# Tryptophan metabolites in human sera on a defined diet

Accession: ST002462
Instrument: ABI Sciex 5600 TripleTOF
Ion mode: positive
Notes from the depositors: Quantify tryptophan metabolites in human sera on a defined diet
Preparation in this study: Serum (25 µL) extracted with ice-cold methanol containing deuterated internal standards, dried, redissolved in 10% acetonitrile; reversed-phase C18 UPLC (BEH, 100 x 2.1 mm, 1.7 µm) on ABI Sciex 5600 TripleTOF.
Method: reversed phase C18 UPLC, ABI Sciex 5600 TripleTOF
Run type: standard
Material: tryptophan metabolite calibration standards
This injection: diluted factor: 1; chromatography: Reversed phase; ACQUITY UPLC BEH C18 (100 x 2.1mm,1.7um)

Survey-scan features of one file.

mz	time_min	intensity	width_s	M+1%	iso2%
245.915	5.37	1.4e2	14	-	-
143.048	5.37	1.3e2	30	-	-
160.980	5.37	1.2e2	23	-	-
246.891	5.37	1.1e2	14	-	-
268.138	5.37	7.3e1	18	-	-
134.085	5.37	6.4e1	14	-	-
86.948	5.37	5.0e1	18	-	-
60.085	5.37	3.9e1	18	-	-
107.095	5.41	2.0e2	14	-	-
182.982	5.41	1.6e2	67	-	-
192.161	5.41	1.5e2	9	-	-
131.963	5.41	1.5e2	37	-	-
239.263	5.41	1.4e2	14	-	-
163.129	5.41	1.4e2	32	-	-
206.113	5.41	1.3e2	14	-	-
221.178	5.41	1.3e2	44	-	-
105.963	5.41	8.7e1	39	-	-
258.128	5.41	8.6e1	28	-	-
314.186	5.41	7.9e1	37	-	-
93.077	5.41	7.7e1	145	-	-
114.065	5.41	6.6e1	39	-	-
116.980	5.45	1.6e2	16	-	-
85.001	5.45	1.3e2	32	-	-
160.977	5.45	1.1e2	64	-	-
161.113	5.45	6.2e1	46	-	-
75.050	5.45	6.1e1	28	-	-
80.029	5.45	5.1e1	18	-	-
197.933	5.48	1.1e2	41	-	-
87.931	5.48	9.2e1	23	-	-
130.021	5.48	4.8e1	14	-	-
160.112	5.52	5.7e1	14	-	-
97.073	5.52	5.5e1	23	-	-
125.108	5.60	8.8e1	28	-	-
169.139	5.60	6.7e1	16	-	-
136.126	5.60	5.5e1	48	-	-
138.000	5.64	2.3e2	60	-	-
187.081	5.64	2.3e2	67	-	-
172.010	5.64	2.1e2	69	-	-
237.966	5.64	2.1e2	12	-	-
101.949	5.64	2.1e2	28	-	-
